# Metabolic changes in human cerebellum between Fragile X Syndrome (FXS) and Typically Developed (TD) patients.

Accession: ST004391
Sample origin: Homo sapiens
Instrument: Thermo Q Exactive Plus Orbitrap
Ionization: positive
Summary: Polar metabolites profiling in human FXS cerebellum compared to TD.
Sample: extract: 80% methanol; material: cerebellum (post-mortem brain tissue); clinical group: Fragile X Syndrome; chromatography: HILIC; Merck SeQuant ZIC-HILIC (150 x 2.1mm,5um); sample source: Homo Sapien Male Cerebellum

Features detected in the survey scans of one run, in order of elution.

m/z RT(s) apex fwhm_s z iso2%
176.038 258 5.8e4 25 - -
148.043 258 3.4e4 16 - -
128.082 258 2.9e4 10 - -
95.024 258 2.7e4 6 - -
122.086 258 2.4e4 66 - -
298.116 259 1.4e5 22 - -
251.106 259 1.2e5 29 - -
212.104 259 8.2e4 26 - -
290.171 259 5.8e4 41 - -
130.050 259 3.9e4 22 - -
290.269 259 2.8e4 13 - -
263.098 259 2.8e4 13 - -
176.143 259 2.8e4 18 - -
360.212 259 2.2e4 13 - -
138.066 259 2.1e4 12 - -
203.103 261 9.8e4 19 - -
201.123 261 7.2e4 29 - -
471.248 261 4.6e4 16 - -
301.139 261 4.2e4 13 - -
258.109 261 3.8e4 13 - -
200.139 261 3.2e4 12 - -
186.149 261 3.0e4 60 - -
172.112 261 2.9e4 16 - -
151.087 261 2.6e4 22 - -
214.180 261 2.5e4 12 - -
758.220 261 2.5e4 9 - -
244.098 261 2.4e4 7 - -
302.196 261 1.9e4 10 - -
282.142 262 2.8e5 23 1 -
262.118 262 1.1e5 16 - -
112.051 262 7.5e4 16 - -
171.100 262 3.3e4 44 - -
141.102 262 2.1e4 26 - -
267.174 264 1.2e5 22 - -
191.048 264 7.8e4 15 - -
134.027 264 6.1e4 10 - -
316.186 264 5.6e4 39 - -
430.221 264 4.9e4 22 - -
229.064 264 4.2e4 16 - -
276.180 264 4.0e4 23 - -
320.181 264 2.6e4 25 - -
197.129 264 2.5e4 19 - -
105.074 264 2.5e4 60 - -
117.066 264 2.0e4 26 - -
223.107 265 2.0e5 16 1 -
317.116 265 1.2e5 15 - -
272.059 265 1.1e5 13 - -
242.150 265 1.1e5 15 - -
243.134 265 9.0e4 20 - -
274.092 265 6.9e4 33 - -
142.098 265 3.8e4 124 - -
211.200 265 3.2e4 72 - -
200.049 265 3.2e4 10 - -
276.155 265 2.9e4 19 - -
176.092 265 2.5e4 13 - -
261.158 265 2.3e4 18 - -
207.080 267 1.2e5 13 - -
350.218 267 8.7e4 17 - -
220.129 267 8.6e4 7 - -
292.102 267 6.4e4 15 - -
212.106 267 5.4e4 19 - -
229.118 267 4.6e4 15 - -
122.072 267 3.8e4 123 - -
342.156 267 3.5e4 13 - -
154.134 267 2.5e4 15 - -
137.025 267 2.4e4 28 - -
218.059 268 1.6e5 12 - -
222.122 268 1.4e5 20 - -
657.234 268 1.0e5 26 - -
287.117 268 9.1e4 17 - -
160.097 268 6.9e4 31 - -
293.074 268 2.9e4 12 - -
98.985 268 2.7e4 13 - -
444.332 268 2.4e4 16 - -
852.798 268 2.3e4 16 - -
271.092 270 2.8e5 13 1 -
137.059 270 1.5e5 12 - -
265.175 270 7.3e4 17 - -
90.055 270 7.0e4 25 - -
220.103 270 5.3e4 12 - -
347.149 270 5.1e4 12 - -
126.066 270 4.7e4 18 - -
174.112 270 3.7e4 19 - -
292.129 270 2.6e4 10 - -
200.013 270 2.5e4 45 - -
297.242 270 2.3e4 7 - -
272.160 271 4.7e4 20 - -
198.070 271 4.2e4 9 - -
142.061 271 3.9e4 9 - -
91.095 271 2.5e4 20 - -
184.097 273 1.8e5 17 - -
221.115 273 1.0e5 15 - -
310.176 273 9.7e4 17 - -
258.074 273 7.5e4 15 - -
73.077 273 4.5e4 15 - -
124.076 273 3.6e4 29 - -
133.101 273 3.3e4 10 - -
231.134 273 2.6e4 22 - -
172.080 273 2.3e4 7 - -
115.087 274 1.2e5 13 - -
128.071 274 9.7e4 22 - -
302.150 274 9.4e4 25 - -
244.075 275 4.8e4 12 - -
120.066 275 3.7e4 102 - -
392.287 275 2.9e4 7 - -
114.078 277 2.4e5 13 - -
114.059 277 2.2e5 14 - -
758.220 277 4.3e4 10 - -
265.104 277 3.3e4 50 - -
134.063 277 3.2e4 60 - -
114.107 278 1.9e5 17 - -
333.177 278 1.9e5 10 - -
124.087 278 7.1e4 48 - -
93.041 278 5.1e4 14 - -
138.049 278 5.0e4 9 - -
115.954 278 4.7e4 63 - -
177.087 278 4.5e4 10 - -
200.237 278 4.1e4 15 - -
230.139 278 3.7e4 14 - -
253.093 278 3.4e4 14 - -
258.170 280 1.3e5 13 - -
159.076 280 6.3e4 17 - -
252.039 280 5.2e4 7 - -
326.146 280 4.2e4 13 - -
152.022 281 2.7e5 16 - -
249.107 281 2.0e5 10 - -
366.152 281 1.5e5 13 - -
86.072 281 1.2e5 13 - -
155.093 281 1.1e5 13 - -
259.049 281 7.3e4 14 - -
205.086 281 7.0e4 12 - -
233.113 281 4.9e4 13 - -
328.198 281 4.1e4 10 - -
172.112 281 3.5e4 23 - -
88.022 283 2.1e5 379 - -
210.087 283 7.6e4 13 - -
235.973 283 7.0e4 12 - -
145.061 283 5.0e4 12 - -
158.030 283 4.5e4 12 - -
709.490 283 4.2e4 149 - -
96.064 283 4.1e4 12 - -
114.074 284 2.3e5 12 - -
114.057 284 2.3e5 12 - -
158.093 284 7.2e4 9 - -
213.991 284 4.5e4 14 - -
215.103 284 4.1e4 30 - -
219.174 284 2.6e4 16 - -
99.056 286 6.3e4 33 - -
143.118 286 5.7e4 33 - -
118.065 287 2.4e5 7 - -
115.954 287 6.4e4 15 - -
158.118 287 5.2e4 64 - -
107.071 287 4.6e4 25 - -
339.141 287 4.0e4 6 - -
199.011 287 3.2e4 7 - -
181.053 288 1.3e5 12 - -
287.117 288 6.7e4 10 - -
335.174 288 4.4e4 23 - -
312.362 288 4.0e4 10 - -
91.095 288 3.8e4 55 - -
156.987 288 3.4e4 12 - -
212.165 288 2.9e4 15 - -
342.156 290 7.1e4 13 - -
387.085 290 5.8e4 12 - -
192.102 290 5.4e4 12 - -
226.082 290 4.9e4 12 - -
167.107 290 4.0e4 13 - -
75.100 291 2.9e5 139 - -
131.049 291 2.5e5 12 - -
304.059 291 1.9e5 12 - -
125.071 291 1.5e5 28 - -
231.055 291 1.5e5 12 - -
219.033 291 9.9e4 13 - -
91.055 291 8.8e4 16 - -
211.105 291 7.5e4 10 - -
217.118 291 7.1e4 10 - -
445.164 291 5.9e4 15 - -
333.156 291 5.8e4 29 - -
156.077 291 4.2e4 15 - -
134.081 291 3.8e4 13 - -
308.184 291 3.5e4 7 - -
343.197 291 2.9e4 12 - -
347.192 291 2.7e4 10 - -
149.060 293 2.6e5 10 - -
237.090 293 1.7e5 19 - -
144.081 293 1.6e5 12 - -
107.049 293 1.6e5 13 - -
190.086 293 1.4e5 12 - -
143.082 293 1.3e5 10 - -
283.129 293 1.2e5 22 - -
167.084 293 1.2e5 13 - -
214.099 293 1.1e5 22 - -
210.050 293 1.0e5 13 - -
212.106 293 9.8e4 13 - -
456.245 293 8.0e4 20 - -
178.006 293 8.0e4 13 - -
263.032 293 8.0e4 13 - -
207.113 293 7.6e4 10 - -
369.213 293 6.2e4 12 - -
121.078 293 6.2e4 10 - -
105.066 293 5.9e4 10 - -
219.043 293 5.8e4 9 - -
478.146 293 5.7e4 9 - -
209.069 293 5.7e4 9 - -
200.092 293 5.5e4 17 - -
197.090 293 5.0e4 9 - -
317.182 293 4.6e4 16 - -
134.118 293 4.0e4 16 - -
326.182 293 3.9e4 10 - -
95.086 293 3.4e4 17 - -
457.232 293 3.3e4 6 - -
278.117 294 2.6e5 15 - -
212.085 294 1.1e5 17 - -
113.035 294 8.2e4 10 - -
212.103 294 7.7e4 13 - -
213.094 294 7.4e4 15 - -
144.066 294 6.9e4 33 - -
215.094 294 6.8e4 16 - -
306.054 294 6.5e4 13 - -
180.033 294 6.4e4 10 - -
272.160 294 5.7e4 19 - -
133.097 294 5.2e4 26 - -
267.059 294 4.3e4 9 - -
185.165 294 4.1e4 17 - -
212.109 294 4.0e4 12 - -
300.099 294 3.9e4 19 - -
265.028 294 3.8e4 10 - -
269.130 294 3.8e4 12 - -
543.277 294 3.7e4 15 - -
239.106 294 3.1e4 15 - -
158.081 296 1.0e5 20 - -
193.095 296 6.8e4 12 - -
141.983 296 4.9e4 15 - -
312.191 296 3.7e4 15 - -
217.027 296 3.7e4 7 - -
87.056 296 2.3e4 10 - -
222.116 297 1.9e5 29 - -
316.234 297 1.1e5 19 - -
132.066 297 7.8e4 38 - -
303.112 297 4.3e4 13 - -
276.155 297 3.8e4 15 - -
136.076 297 3.8e4 17 - -
276.180 297 3.2e4 10 - -
113.104 297 3.0e4 16 - -
211.200 297 2.6e4 9 - -
302.125 299 1.6e5 10 - -
156.042 299 4.6e4 35 - -
231.170 299 4.2e4 16 - -
277.127 299 3.9e4 22 - -
231.134 299 3.2e4 10 - -
121.040 299 3.0e4 9 - -
126.066 300 8.0e4 13 - -
333.718 300 5.4e4 23 - -
244.191 300 2.7e4 12 - -
119.086 302 1.6e5 55 - -
479.261 302 8.0e4 20 - -
311.146 302 6.8e4 14 - -
531.407 302 4.9e4 16 - -
206.067 302 4.1e4 45 - -
292.129 302 3.2e4 20 - -
400.378 302 2.6e4 16 - -
89.079 303 2.7e5 23 - -
142.086 303 5.0e4 23 - -
402.357 303 4.6e4 30 - -
139.098 303 4.5e4 7 - -
89.073 303 3.7e4 17 - -
312.362 303 3.2e4 32 - -
75.094 303 2.7e4 10 - -
119.035 304 2.1e5 13 - -
136.993 304 1.8e5 10 - -
137.034 304 1.4e5 13 - -
172.097 304 1.3e5 33 - -
281.113 304 1.3e5 16 - -
208.064 304 6.0e4 17 - -
304.175 304 5.6e4 43 - -
124.112 304 5.0e4 52 - -
221.074 304 4.1e4 30 - -
168.150 304 3.1e4 25 - -
226.180 304 3.1e4 35 - -
105.074 304 3.0e4 25 - -
758.219 304 2.4e4 22 - -
178.072 306 2.7e5 13 - -
110.035 306 2.6e5 13 - -
181.010 306 1.6e5 14 - -
160.025 306 1.3e5 12 - -
224.114 306 1.2e5 12 - -
236.150 306 8.1e4 17 - -
127.123 306 7.1e4 16 - -
175.999 306 4.9e4 19 - -
126.128 306 4.3e4 29 - -
353.207 306 4.2e4 22 - -
128.143 306 3.9e4 22 - -
173.165 306 3.6e4 22 - -
515.413 306 3.4e4 16 - -
169.097 307 2.7e5 14 - -
183.101 307 2.0e5 13 - -
111.021 307 1.0e5 165 - -
251.992 307 9.6e4 14 - -
240.109 307 6.3e4 20 - -
302.171 307 5.1e4 20 - -
172.146 307 4.9e4 65 - -
244.093 307 4.8e4 12 - -
134.081 307 4.7e4 16 - -
258.953 307 4.6e4 13 - -
141.113 307 4.6e4 99 - -
162.076 307 4.6e4 19 - -
145.097 307 3.9e4 32 - -
307.151 307 3.5e4 16 - -
340.394 307 3.0e4 13 - -
176.092 307 2.7e4 30 - -
311.040 309 1.5e5 14 - -
225.146 309 1.3e5 19 - -
196.984 309 9.8e4 14 - -
94.040 309 7.7e4 14 - -
140.126 309 7.0e4 32 - -
290.134 309 6.5e4 10 - -
113.060 309 4.8e4 33 - -
112.051 310 1.9e5 14 - -
137.099 310 1.6e5 16 - -
200.128 310 1.4e5 29 - -
137.056 310 1.2e5 16 - -
152.071 310 9.7e4 17 - -
129.139 310 8.9e4 26 - -
275.018 310 8.6e4 13 - -
231.111 310 5.3e4 81 - -
124.087 310 5.0e4 30 - -
203.103 310 3.8e4 29 - -
103.087 310 3.2e4 32 - -
200.054 312 1.7e5 19 - -
283.140 312 1.2e5 26 - -
370.115 312 5.2e4 19 - -
282.142 312 3.6e4 10 - -
128.107 313 5.4e4 45 - -
155.118 313 4.4e4 65 - -
79.042 313 3.2e4 13 - -
180.067 313 3.0e4 20 - -
206.122 315 8.6e4 30 - -
112.018 315 6.5e4 92 - -
265.104 315 3.5e4 23 - -
106.053 315 3.3e4 15 - -
200.201 315 3.0e4 20 - -
468.389 315 2.5e4 15 - -
166.072 315 2.4e4 7 - -
258.119 316 1.1e5 17 - -
341.156 316 6.9e4 19 - -
709.515 316 3.8e4 39 - -
543.277 316 2.8e4 13 - -
404.165 316 2.7e4 7 - -
136.087 316 2.1e4 12 - -
209.092 317 1.8e5 14 - -
199.012 317 1.2e5 7 - -
156.007 317 7.4e4 20 - -
201.008 317 6.2e4 10 - -
185.165 317 3.6e4 14 - -
134.063 317 2.4e4 9 - -
131.997 317 2.2e4 10 - -
121.072 319 1.6e5 10 - -
192.066 319 4.9e4 12 - -
74.095 319 4.8e4 13 - -
334.191 319 4.5e4 16 - -
184.068 319 4.3e4 7 - -
199.003 319 4.2e4 12 - -
165.062 319 3.9e4 10 - -
126.066 319 3.7e4 22 - -
224.010 319 3.6e4 10 - -
132.089 319 3.4e4 16 - -
346.197 319 3.1e4 13 - -
316.212 319 3.0e4 36 - -
289.080 319 2.8e4 7 - -
132.151 319 2.6e4 7 - -
244.191 319 2.6e4 13 - -
423.183 319 2.5e4 10 - -
170.118 319 2.4e4 15 - -
136.022 320 2.9e5 178 - -
272.070 320 1.1e5 17 - -
173.128 320 1.1e5 15 - -
114.980 320 7.5e4 15 - -
185.048 320 7.3e4 15 - -
264.101 320 6.4e4 28 - -
176.066 320 5.5e4 10 - -
102.067 320 5.0e4 12 - -
116.976 320 4.5e4 12 - -
193.095 320 4.5e4 9 - -
401.250 320 4.2e4 19 - -
193.064 320 4.1e4 17 - -
461.164 320 3.7e4 12 - -
370.233 320 3.6e4 19 - -
502.409 320 3.2e4 7 - -
258.108 320 2.8e4 13 - -
247.142 320 2.2e4 10 - -
284.101 322 1.6e5 12 - -
341.098 322 7.8e4 12 - -
277.096 322 6.2e4 15 - -
445.164 322 5.6e4 16 - -
227.100 322 5.1e4 10 - -
266.013 322 3.8e4 28 - -
321.112 322 3.5e4 12 - -
206.083 322 2.8e4 12 - -
192.138 322 2.6e4 12 - -
424.363 322 2.5e4 20 - -
